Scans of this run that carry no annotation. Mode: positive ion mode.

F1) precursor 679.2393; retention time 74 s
'365.135' '100' | '337.104' '53' | '366.141' '22' | '338.112' '9' | '339.104' '4' | '365.043' '4' | '385.173' '3' | '334.969' '3' | '365.769' '2' | '368.141' '2' | '140.041' '2' | '337.012' '2' | '233.079' '2' | '325.115' '2' | '462.064' '2' | '541.898' '2' | '549.085' '2' | '365.198' '2' | '407.095' '2' | '576.438' '2' | '232.928' '2' | '337.049' '2'

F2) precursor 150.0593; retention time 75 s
'150.062' '100' | '105.034' '100' | '106.036' '42' | '146.031' '14' | '123.000' '14' | '85.986' '12' | '143.112' '9' | '128.023' '9' | '131.088' '9' | '131.997' '9' | '88.011' '8'

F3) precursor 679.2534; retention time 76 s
'365.135' '100' | '337.104' '58' | '366.141' '23' | '338.106' '11' | '367.141' '3' | '510.669' '2' | '336.867' '2' | '558.157' '2' | '497.088' '2' | '502.917' '2' | '544.528' '2' | '163.082' '2' | '219.074' '2' | '497.030' '2' | '364.843' '2' | '555.942' '2' | '300.051' '2' | '539.570' '2' | '533.389' '2' | '152.956' '2' | '368.354' '2' | '367.953' '1'

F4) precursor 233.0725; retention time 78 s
'105.034' '100' | '215.022' '98' | '151.051' '62' | '159.019' '60' | '125.097' '57' | '210.067' '52' | '230.102' '52' | '209.067' '43' | '130.937' '40' | '179.001' '40' | '183.049' '40' | '77.036' '37' | '135.926' '37' | '207.050' '37' | '106.033' '32'

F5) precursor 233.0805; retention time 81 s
'233.079' '100' | '105.033' '17' | '197.012' '11' | '135.824' '10' | '147.000' '6' | '140.111' '6' | '231.075' '6' | '167.107' '5' | '163.075' '5' | '204.987' '5' | '107.039' '5' | '188.927' '4' | '206.983' '4' | '215.018' '4' | '209.944' '4' | '204.019' '4'

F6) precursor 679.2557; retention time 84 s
'365.135' '100' | '337.104' '58' | '366.138' '23' | '338.107' '8' | '367.143' '7' | '514.074' '3' | '409.064' '3' | '668.537' '3' | '573.167' '3' | '247.083' '3' | '471.472' '3' | '183.097' '2' | '364.776' '2' | '365.024' '2' | '432.888' '2' | '565.890' '2' | '666.728' '2' | '149.050' '2' | '397.876' '2' | '581.416' '2' | '167.109' '2' | '337.024' '2'

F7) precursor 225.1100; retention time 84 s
'225.107' '100' | '194.009' '12' | '191.108' '10' | '149.091' '10' | '207.137' '9' | '151.037' '8' | '113.058' '6' | '132.972' '6' | '115.050' '5'

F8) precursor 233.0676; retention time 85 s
'105.032' '100' | '197.021' '59' | '173.078' '35' | '189.011' '30' | '192.123' '28' | '209.956' '27' | '181.091' '26' | '200.058' '26' | '187.082' '24' | '209.067' '24' | '215.022' '24' | '177.006' '23' | '215.147' '23' | '229.947' '23' | '133.072' '21' | '174.049' '18' | '216.022' '17'

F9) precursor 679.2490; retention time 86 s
'365.137' '100' | '337.105' '59' | '366.141' '22' | '338.110' '12' | '339.115' '5' | '291.087' '4' | '367.130' '3' | '519.994' '3' | '554.967' '3' | '322.083' '3' | '526.101' '3' | '365.054' '3' | '669.665' '3' | '371.427' '3' | '550.797' '3' | '399.995' '3' | '368.284' '2' | '445.107' '2' | '337.017' '2' | '477.002' '2' | '518.850' '2' | '634.912' '2'

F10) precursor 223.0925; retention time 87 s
'223.092' '100' | '105.033' '7' | '159.973' '7' | '216.964' '7' | '138.101' '7' | '219.026' '7' | '163.054' '6' | '212.041' '6' | '187.020' '6' | '164.068' '5' | '181.034' '5' | '205.075' '5' | '212.008' '5' | '165.990' '5' | '207.102' '4' | '215.024' '4' | '171.025' '4'

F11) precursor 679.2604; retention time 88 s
'365.136' '100' | '337.106' '48' | '366.137' '24' | '338.108' '12' | '365.077' '3' | '514.542' '3' | '291.103' '3' | '354.996' '2' | '277.025' '2' | '564.012' '2' | '367.139' '2' | '620.041' '2' | '265.128' '2' | '326.863' '2' | '338.033' '2' | '364.995' '2' | '423.119' '2' | '247.977' '2' | '469.007' '2' | '662.766' '2' | '283.026' '2' | '322.081' '2'

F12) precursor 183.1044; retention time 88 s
'159.966' '100' | '165.087' '57' | '131.977' '52' | '113.962' '48' | '109.030' '37' | '176.989' '33' | '97.971' '32' | '167.106' '32' | '81.072' '29' | '141.951' '25' | '157.127' '22' | '177.977' '22' | '149.989' '19' | '155.069' '19' | '173.083' '19' | '119.090' '18' | '155.101' '18' | '127.074' '16' | '141.085' '14' | '125.060' '12' | '145.018' '12' | '166.094' '12'

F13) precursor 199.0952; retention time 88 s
'199.094' '100' | '158.962' '21' | '181.086' '20' | '145.141' '12' | '176.976' '12' | '125.963' '10' | '161.010' '9' | '121.062' '9' | '145.016' '8' | '165.053' '8' | '181.119' '8' | '93.071' '8' | '174.974' '8' | '123.028' '7' | '159.966' '7' | '140.953' '7' | '166.061' '7' | '176.023' '6' | '137.065' '6' | '177.009' '6' | '183.096' '6' | '155.089' '5'

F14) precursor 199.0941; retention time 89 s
'199.094' '100' | '181.085' '15' | '180.009' '10' | '167.061' '9' | '131.054' '8' | '97.064' '8' | '95.049' '7' | '105.029' '7' | '189.100' '7' | '111.076' '7' | '158.007' '7' | '84.961' '6' | '128.951' '6' | '183.101' '6' | '178.068' '6' | '108.055' '6' | '158.961' '6' | '141.055' '5' | '99.042' '5'

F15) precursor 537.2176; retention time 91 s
'337.104' '100' | '338.108' '17' | '225.111' '13' | '337.057' '7' | '160.991' '4' | '291.092' '4' | '336.787' '4' | '389.055' '4' | '447.141' '3' | '186.147' '3' | '329.350' '3' | '245.024' '3' | '417.482' '3' | '149.058' '3' | '285.088' '3' | '223.145' '3' | '267.005' '3' | '405.019' '3' | '225.066' '3' | '284.171' '3' | '339.052' '3' | '320.798' '3'

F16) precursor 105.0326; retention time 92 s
'105.034' '100' | '95.050' '13' | '77.038' '10' | '88.993' '6'

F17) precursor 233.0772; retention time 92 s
'233.076' '100' | '105.033' '24' | '173.084' '11' | '191.064' '10' | '197.017' '10' | '209.064' '10' | '186.093' '9' | '161.098' '8' | '145.088' '8' | '230.073' '8' | '97.063' '7' | '208.001' '7' | '211.089' '7' | '216.140' '6' | '211.940' '6' | '204.018' '5' | '149.008' '5' | '215.026' '5'

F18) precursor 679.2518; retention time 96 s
'365.136' '100' | '337.105' '56' | '366.138' '15' | '338.110' '12' | '291.083' '4' | '339.110' '4' | '338.149' '2' | '368.136' '2' | '309.861' '2' | '280.758' '2' | '367.141' '2' | '366.082' '2' | '186.968' '2' | '368.983' '2' | '435.086' '2' | '470.434' '2' | '515.583' '2' | '441.082' '2' | '631.155' '2' | '122.020' '2' | '244.093' '2' | '322.143' '2'

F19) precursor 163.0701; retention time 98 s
'105.032' '100' | '139.980' '63' | '112.039' '59' | '125.001' '49' | '113.021' '46' | '118.999' '44' | '144.141' '42' | '135.117' '36' | '84.959' '32' | '119.975' '29'

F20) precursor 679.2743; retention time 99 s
'365.135' '100' | '337.105' '68' | '366.142' '23' | '338.104' '6' | '337.067' '5' | '367.140' '3' | '289.083' '3' | '265.030' '3' | '392.997' '3' | '383.969' '3' | '504.725' '2' | '425.041' '2' | '618.072' '2' | '216.026' '2' | '243.101' '2' | '293.041' '2' | '299.022' '2' | '337.950' '2' | '534.549' '2' | '413.117' '2' | '416.942' '2' | '636.999' '2'

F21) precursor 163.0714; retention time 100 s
'105.033' '100' | '163.073' '68' | '106.042' '13' | '139.984' '13' | '139.052' '11' | '95.080' '9' | '118.965' '8' | '124.999' '8' | '120.081' '7' | '154.965' '7' | '140.986' '6'

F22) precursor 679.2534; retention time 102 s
'365.136' '100' | '337.104' '49' | '366.138' '16' | '338.106' '12' | '367.137' '3' | '436.924' '2' | '347.727' '1' | '147.076' '1' | '525.698' '1' | '532.164' '1' | '324.068' '1' | '367.076' '1' | '387.072' '1' | '495.048' '1' | '181.052' '1' | '399.098' '1' | '460.081' '1' | '548.994' '1' | '364.843' '1' | '521.061' '1' | '197.011' '1' | '332.060' '1'

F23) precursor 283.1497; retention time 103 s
'283.150' '100' | '95.088' '13' | '116.072' '12' | '246.175' '10' | '163.149' '10' | '261.076' '9' | '253.070' '8' | '149.064' '7' | '269.034' '7' | '251.077' '6' | '229.061' '6' | '246.141' '6' | '105.033' '6' | '155.141' '6' | '181.157' '6' | '193.124' '6' | '230.160' '6' | '111.078' '5' | '123.047' '5' | '157.081' '5' | '219.107' '5' | '100.992' '5'

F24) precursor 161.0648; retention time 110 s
'161.065' '100' | '139.052' '15' | '145.018' '14' | '105.033' '11' | '137.034' '11' | '135.051' '9' | '113.044' '9' | '147.052' '9' | '97.976' '8' | '107.071' '8' | '149.981' '8' | '138.042' '7' | '139.997' '7' | '95.025' '7' | '125.048' '7' | '117.036' '7' | '148.047' '7' | '138.989' '7' | '114.056' '6' | '127.052' '6' | '136.970' '6' | '142.959' '6'

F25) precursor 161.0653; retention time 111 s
'161.064' '100' | '148.058' '15' | '105.036' '12' | '116.041' '9' | '144.137' '7' | '120.027' '7' | '135.050' '7' | '150.023' '7' | '113.964' '6' | '137.019' '6' | '132.956' '5' | '117.934' '4'

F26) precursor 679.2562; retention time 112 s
'365.136' '100' | '337.102' '54' | '366.141' '19' | '338.107' '11' | '367.142' '9' | '163.075' '4' | '560.620' '3' | '549.012' '3' | '275.086' '3' | '408.391' '3' | '215.053' '3' | '217.048' '3' | '339.019' '2' | '369.115' '2' | '570.879' '2' | '659.523' '2' | '521.636' '2' | '399.055' '2' | '435.077' '2' | '412.127' '2' | '241.071' '2' | '353.032' '2'

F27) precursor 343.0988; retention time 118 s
'163.076' '100' | '181.048' '26' | '105.035' '16' | '164.078' '12' | '341.190' '7' | '106.037' '6' | '105.017' '4' | '119.082' '4' | '173.049' '4' | '325.153' '4' | '257.026' '4' | '200.070' '4' | '249.054' '4' | '182.052' '4' | '213.080' '3' | '252.205' '3' | '301.143' '3' | '123.006' '3' | '258.112' '3' | '341.260' '3' | '135.084' '3' | '265.031' '3'

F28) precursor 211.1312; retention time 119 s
'149.059' '100' | '105.034' '22' | '135.083' '15' | '169.125' '15' | '169.104' '10' | '121.065' '9' | '150.056' '8' | '121.105' '7' | '165.098' '7' | '99.048' '6' | '209.054' '6' | '172.057' '6' | '175.100' '6' | '148.115' '5' | '165.136' '5' | '193.047' '5' | '83.048' '5' | '144.002' '5' | '175.219' '4' | '206.985' '4' | '186.960' '4' | '112.981' '4'

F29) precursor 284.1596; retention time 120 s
'284.159' '100' | '114.066' '99' | '104.058' '7' | '167.073' '6' | '98.100' '6' | '266.169' '6' | '123.082' '6' | '227.148' '5' | '261.074' '5' | '219.054' '5' | '200.052' '5' | '225.125' '5' | '200.993' '4' | '205.052' '4' | '206.074' '4' | '115.049' '4' | '189.011' '4' | '195.124' '4' | '205.078' '4' | '226.147' '4' | '205.124' '4' | '262.062' '4'

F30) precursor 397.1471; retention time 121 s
'397.146' '100' | '209.076' '28' | '337.107' '15' | '168.075' '9' | '198.083' '8' | '312.798' '8' | '379.179' '8' | '167.064' '8' | '303.027' '8' | '335.084' '8' | '165.055' '8' | '320.849' '8' | '376.052' '8' | '309.142' '7' | '219.084' '7' | '375.118' '7' | '302.956' '6' | '338.108' '6' | '146.993' '6' | '172.947' '6' | '203.138' '6' | '209.042' '6'

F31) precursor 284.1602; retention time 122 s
'284.161' '100' | '114.065' '99' | '97.099' '18' | '261.071' '16' | '115.062' '11' | '127.151' '9' | '265.103' '9' | '243.072' '8' | '113.131' '8' | '204.792' '8' | '153.161' '8' | '226.088' '7' | '211.033' '7' | '239.995' '7' | '84.956' '7' | '251.092' '7' | '123.046' '6' | '140.081' '6' | '202.010' '6' | '263.099' '6' | '115.006' '6' | '187.102' '6'

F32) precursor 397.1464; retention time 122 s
'397.147' '100' | '235.088' '20' | '350.089' '16' | '345.120' '11' | '167.069' '11' | '317.090' '10' | '279.168' '10' | '201.093' '9' | '233.108' '8' | '344.847' '8' | '149.060' '8' | '245.005' '7' | '395.137' '7' | '123.117' '7' | '352.108' '7' | '241.036' '6' | '245.110' '6' | '366.141' '6' | '180.083' '6' | '185.047' '6' | '199.080' '6' | '367.062' '6'

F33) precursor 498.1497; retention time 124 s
'185.081' '100' | '498.151' '50' | '227.091' '22' | '209.080' '18' | '153.053' '17' | '281.103' '15' | '133.049' '14' | '170.055' '9' | '186.081' '9' | '317.122' '9' | '115.037' '6' | '167.069' '6' | '403.095' '6' | '197.079' '5' | '347.133' '5' | '351.107' '5' | '97.028' '4' | '275.096' '4' | '185.046' '4' | '207.022' '4' | '194.056' '4' | '260.067' '4'

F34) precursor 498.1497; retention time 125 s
'185.081' '100' | '153.056' '19' | '498.147' '18' | '227.090' '15' | '281.102' '12' | '495.148' '11' | '197.083' '11' | '209.083' '9' | '87.043' '7' | '203.072' '6' | '133.051' '6' | '115.040' '6' | '263.094' '6' | '210.081' '6' | '347.136' '5' | '317.123' '5' | '313.067' '5' | '167.069' '5' | '403.085' '5' | '338.115' '5' | '267.120' '4' | '432.112' '4'

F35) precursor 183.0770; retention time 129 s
'183.077' '100' | '141.959' '50' | '159.966' '33' | '113.964' '23' | '97.969' '16' | '165.089' '14' | '137.103' '12' | '161.048' '11' | '128.078' '11' | '139.051' '11' | '151.120' '10' | '161.064' '10' | '137.060' '9' | '112.988' '8' | '131.978' '8' | '126.959' '7' | '173.047' '6' | '154.941' '5' | '181.035' '5'

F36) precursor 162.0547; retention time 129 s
'162.056' '100' | '105.033' '22' | '144.047' '11' | '149.812' '10' | '151.043' '6' | '115.096' '6' | '133.953' '6' | '117.976' '6' | '124.994' '6' | '116.051' '5' | '127.072' '5' | '151.115' '5' | '100.975' '4'

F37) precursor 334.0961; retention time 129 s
'149.059' '100' | '150.063' '14' | '334.095' '7' | '105.038' '6' | '231.077' '3' | '212.106' '3' | '246.047' '3' | '204.006' '2' | '207.099' '2' | '317.159' '2' | '294.073' '2' | '300.154' '2' | '266.056' '2' | '228.990' '2' | '252.067' '2' | '159.075' '2' | '249.162' '2' | '97.028' '2' | '297.201' '2' | '183.011' '1' | '232.050' '1' | '252.162' '1'

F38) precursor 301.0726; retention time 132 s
'301.070' '100' | '299.143' '12' | '226.030' '10' | '131.011' '8' | '268.074' '7' | '181.052' '6' | '290.073' '6' | '117.066' '5' | '77.039' '5' | '149.094' '5' | '163.069' '5' | '99.044' '5' | '159.095' '5' | '299.198' '5' | '99.076' '5' | '213.075' '5' | '140.986' '5' | '196.096' '5' | '125.047' '4' | '194.049' '4' | '296.091' '4' | '246.155' '4'

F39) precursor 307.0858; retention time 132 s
'307.088' '100' | '124.086' '20' | '241.107' '19' | '204.043' '18' | '186.036' '14' | '121.046' '10' | '108.045' '9' | '148.052' '6' | '203.094' '6' | '222.048' '6' | '177.049' '6' | '250.734' '6' | '163.073' '6' | '284.073' '6' | '289.069' '6' | '93.031' '5' | '111.080' '5' | '148.036' '5' | '205.045' '5' | '262.084' '5' | '136.031' '5' | '257.047' '5'

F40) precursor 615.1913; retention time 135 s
'337.104' '100' | '338.108' '31' | '301.071' '18' | '302.073' '5' | '338.064' '4' | '339.120' '4' | '249.068' '4' | '249.110' '4' | '387.994' '3' | '265.102' '3' | '410.023' '3' | '378.972' '3' | '238.045' '3' | '335.135' '3' | '405.222' '3' | '292.299' '3' | '395.100' '3' | '554.822' '3' | '218.083' '3' | '147.061' '3' | '303.057' '3' | '409.111' '3'

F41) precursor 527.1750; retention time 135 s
'527.174' '100' | '465.176' '14' | '337.109' '12' | '329.082' '9' | '525.135' '9' | '163.036' '6' | '283.152' '6' | '363.158' '6' | '156.051' '5' | '394.065' '5' | '467.152' '5' | '304.117' '5' | '339.108' '5' | '249.974' '5' | '338.106' '5' | '268.144' '5' | '282.096' '5' | '305.102' '5' | '298.099' '4' | '435.693' '4' | '272.094' '4' | '303.030' '4'

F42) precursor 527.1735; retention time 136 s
'527.175' '100' | '337.104' '20' | '274.075' '12' | '247.090' '11' | '197.015' '10' | '465.169' '9' | '338.099' '8' | '466.174' '8' | '283.146' '7' | '249.152' '7' | '245.999' '7' | '227.111' '7' | '400.107' '7' | '172.054' '7' | '311.045' '7' | '335.096' '6' | '396.150' '6' | '517.978' '6' | '249.060' '6' | '282.115' '6' | '332.093' '6' | '151.049' '6'

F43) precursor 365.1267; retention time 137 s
'347.125' '100' | '348.123' '48' | '301.121' '28' | '182.082' '26' | '114.064' '24' | '120.042' '21' | '255.103' '21' | '283.106' '20' | '287.103' '19' | '363.233' '17' | '267.132' '17' | '207.022' '15' | '262.053' '15' | '330.093' '14' | '332.753' '14' | '82.061' '14' | '212.079' '14' | '201.066' '13' | '214.061' '13' | '235.109' '13' | '284.090' '13' | '171.079' '12'

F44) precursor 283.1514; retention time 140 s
'283.151' '100' | '265.135' '15' | '281.137' '13' | '167.067' '7' | '172.996' '5' | '105.036' '5' | '263.092' '5' | '143.106' '5' | '172.100' '5' | '161.084' '4' | '197.019' '4' | '265.250' '4' | '159.112' '4' | '196.120' '4' | '211.108' '4' | '243.031' '4' | '258.917' '4' | '280.041' '3' | '79.998' '3' | '95.052' '3' | '267.191' '3' | '124.030' '3'

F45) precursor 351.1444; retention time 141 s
'315.124' '100' | '283.096' '77' | '351.146' '73' | '333.134' '67' | '303.122' '47' | '239.108' '27' | '196.087' '24' | '284.098' '21' | '316.126' '21' | '179.086' '19' | '168.091' '17' | '209.104' '16' | '184.091' '15' | '195.078' '15' | '254.096' '15' | '212.117' '14' | '239.073' '14' | '166.082' '13' | '183.080' '13' | '285.108' '13' | '165.069' '12' | '207.082' '11'

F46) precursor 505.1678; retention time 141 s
'505.168' '100' | '299.111' '15' | '365.133' '8' | '335.106' '8' | '137.061' '7' | '233.087' '6' | '415.675' '6' | '502.165' '6' | '366.926' '6' | '487.168' '6' | '100.871' '6' | '289.982' '6' | '195.245' '6' | '126.094' '6' | '210.066' '6' | '385.119' '6' | '87.051' '5' | '237.061' '5' | '257.900' '5' | '267.057' '5' | '267.155' '5' | '255.102' '5'

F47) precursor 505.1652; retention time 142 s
'505.171' '100' | '365.138' '26' | '373.126' '16' | '289.109' '7' | '467.771' '7' | '423.030' '7' | '459.136' '7' | '341.087' '7' | '186.037' '6' | '265.074' '6' | '270.781' '6' | '434.142' '6' | '271.167' '6' | '304.091' '6' | '418.119' '6' | '194.071' '6' | '380.129' '6' | '115.077' '6' | '142.070' '6' | '403.182' '6' | '432.146' '6' | '436.685' '6'

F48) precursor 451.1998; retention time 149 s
'239.123' '100' | '163.076' '42' | '305.093' '37' | '449.100' '33' | '234.986' '32' | '329.138' '31' | '393.205' '29' | '175.074' '28' | '207.095' '27' | '331.124' '27' | '346.047' '27' | '233.083' '25' | '410.658' '24' | '307.113' '23' | '329.099' '23' | '371.141' '23' | '240.128' '22' | '410.217' '22' | '120.078' '21' | '192.068' '21' | '181.088' '21' | '195.965' '21'

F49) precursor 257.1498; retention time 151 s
'130.048' '100' | '257.148' '55' | '111.079' '29' | '239.137' '20' | '178.090' '17' | '83.086' '17' | '247.947' '11' | '248.069' '10' | '187.069' '9' | '127.078' '9' | '224.062' '9' | '245.086' '9' | '136.992' '9' | '149.057' '9' | '196.041' '9' | '207.055' '9' | '243.072' '9' | '85.022' '8' | '167.038' '8' | '216.072' '8' | '105.029' '8' | '195.095' '8'

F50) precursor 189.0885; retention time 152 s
'189.087' '100' | '171.098' '11' | '95.085' '9' | '124.008' '9' | '157.053' '9' | '97.064' '8' | '137.053' '7' | '100.073' '6' | '150.988' '6' | '146.974' '6' | '176.001' '5' | '100.041' '5' | '113.094' '5' | '74.949' '4'

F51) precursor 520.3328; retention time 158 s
'520.335' '100' | '503.307' '81' | '89.059' '34' | '133.087' '27' | '177.112' '26' | '504.310' '21' | '221.141' '11' | '517.229' '4' | '353.223' '3' | '371.222' '3' | '505.310' '3' | '265.167' '3' | '397.243' '3' | '518.213' '3' | '283.180' '3' | '90.061' '3' | '219.103' '2' | '459.278' '2' | '415.223' '2' | '266.171' '2' | '309.191' '2' | '134.089' '2'

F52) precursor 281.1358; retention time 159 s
'281.135' '100' | '265.142' '12' | '205.125' '11' | '272.133' '10' | '135.080' '8' | '225.108' '8' | '105.071' '8' | '263.159' '8' | '238.063' '6' | '265.193' '6' | '180.103' '6' | '181.090' '6' | '235.059' '6' | '269.160' '6' | '203.071' '6' | '225.215' '6' | '234.131' '6' | '105.035' '5' | '150.067' '5' | '169.057' '5' | '193.035' '5' | '216.031' '5'

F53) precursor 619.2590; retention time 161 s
'619.261' '100' | '307.152' '33' | '311.144' '25' | '349.113' '22' | '365.137' '20' | '337.104' '19' | '308.156' '14' | '181.049' '13' | '473.185' '12' | '354.204' '10' | '570.144' '10' | '138.069' '10' | '392.099' '9' | '325.118' '9' | '338.109' '9' | '381.168' '8' | '223.058' '8' | '249.114' '8' | '285.087' '8' | '421.137' '8' | '151.036' '8' | '474.202' '8'

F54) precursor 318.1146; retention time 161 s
'150.063' '100' | '149.060' '72' | '305.096' '71' | '249.112' '23' | '316.192' '13' | '85.031' '13' | '98.975' '13' | '207.012' '13' | '245.082' '12' | '257.080' '12' | '318.117' '12' | '229.032' '11' | '177.009' '11' | '219.099' '10' | '105.028' '10' | '181.050' '9' | '189.006' '9' | '217.041' '9' | '283.124' '9' | '159.097' '9' | '218.126' '9' | '250.113' '9'

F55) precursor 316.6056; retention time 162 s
'149.059' '100' | '150.065' '11' | '305.096' '11' | '249.110' '10' | '105.034' '6' | '250.114' '4' | '159.078' '4' | '314.102' '3' | '189.007' '3' | '239.078' '3' | '265.038' '2' | '187.080' '2' | '228.062' '2' | '290.091' '2' | '219.099' '2' | '224.070' '2' | '196.002' '2' | '155.076' '2' | '279.143' '2' | '283.046' '2' | '177.059' '1' | '133.063' '1'

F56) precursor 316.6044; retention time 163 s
'149.059' '100' | '305.098' '23' | '150.063' '15' | '249.110' '9' | '314.106' '8' | '294.063' '5' | '151.036' '4' | '105.032' '4' | '167.069' '4' | '187.076' '3' | '149.033' '3' | '301.157' '3' | '271.057' '3' | '228.066' '2' | '98.973' '2' | '219.105' '2' | '189.009' '2' | '283.032' '2' | '158.997' '2' | '205.086' '2' | '128.985' '2' | '177.053' '2'

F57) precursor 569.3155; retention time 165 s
'569.316' '100' | '249.112' '14' | '267.126' '5' | '250.114' '2' | '337.106' '2' | '291.034' '1' | '181.047' '1' | '251.128' '1' | '167.070' '1' | '539.108' '1' | '329.141' '1' | '471.129' '1' | '268.118' '1' | '549.341' '1' | '149.038' '1' | '181.085' '1' | '188.093' '1' | '189.087' '1' | '229.045' '1' | '401.152' '1' | '419.035' '1' | '467.676' '1'

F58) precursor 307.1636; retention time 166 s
'164.069' '100' | '138.091' '42' | '136.075' '41' | '182.082' '32' | '152.069' '18' | '170.082' '16' | '165.077' '15' | '289.149' '9' | '137.079' '8' | '139.094' '8' | '183.085' '8' | '278.036' '5' | '218.084' '5' | '123.115' '4' | '127.076' '4' | '174.067' '4' | '181.046' '4' | '95.047' '4' | '179.069' '4' | '102.085' '4' | '154.101' '4' | '215.003' '4'

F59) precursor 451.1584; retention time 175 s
'451.159' '100' | '243.069' '10' | '265.150' '8' | '145.051' '7' | '346.125' '7' | '247.093' '6' | '181.043' '6' | '409.737' '6' | '257.043' '5' | '344.196' '5' | '432.221' '5' | '133.088' '5' | '265.085' '5' | '168.101' '5' | '133.050' '5' | '157.120' '5' | '302.195' '5' | '308.114' '5' | '449.230' '5' | '208.097' '4' | '267.103' '4' | '344.120' '4'

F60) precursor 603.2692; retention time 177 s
'415.164' '100' | '263.080' '43' | '245.069' '38' | '416.167' '20' | '227.060' '15' | '209.048' '6' | '433.174' '4' | '417.167' '4' | '264.083' '4' | '281.091' '3' | '246.072' '2' | '228.062' '2' | '181.050' '2' | '265.084' '2' | '419.161' '1' | '415.070' '1' | '414.189' '1' | '434.177' '1' | '229.059' '1'

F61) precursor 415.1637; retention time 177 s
'415.163' '100' | '263.080' '83' | '245.068' '66' | '227.059' '27' | '281.092' '8' | '264.087' '8' | '413.214' '5' | '189.043' '5' | '183.029' '5' | '171.029' '4' | '228.061' '4' | '209.051' '4' | '246.073' '4' | '181.052' '3' | '265.083' '3' | '220.070' '3' | '321.102' '3' | '263.030' '3' | '396.171' '3' | '399.757' '3' | '184.034' '3' | '212.098' '3'

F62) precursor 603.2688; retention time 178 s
'415.162' '100' | '263.079' '38' | '245.070' '31' | '416.166' '20' | '227.060' '17' | '433.179' '6' | '209.044' '5' | '415.092' '4' | '246.074' '4' | '264.084' '4' | '417.171' '3' | '434.179' '2' | '459.147' '2' | '281.092' '2' | '365.138' '2' | '179.038' '2' | '412.138' '2' | '603.268' '2' | '167.075' '2' | '263.040' '2' | '325.067' '2' | '395.194' '2'

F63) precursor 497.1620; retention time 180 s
'497.164' '100' | '281.155' '82' | '107.049' '78' | '317.171' '32' | '133.066' '17' | '207.034' '15' | '300.168' '14' | '187.110' '14' | '299.163' '12' | '282.163' '12' | '181.052' '12' | '108.050' '10' | '268.092' '10' | '355.129' '9' | '357.116' '9' | '313.085' '8' | '355.103' '8' | '411.140' '8' | '185.040' '7' | '151.039' '7' | '177.009' '7' | '291.170' '6'

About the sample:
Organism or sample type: Homo sapiens
Acquired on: maXis
This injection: material: feces
Title: Danone fermentation study
Keywords: fecal, fermentation, fermented foods
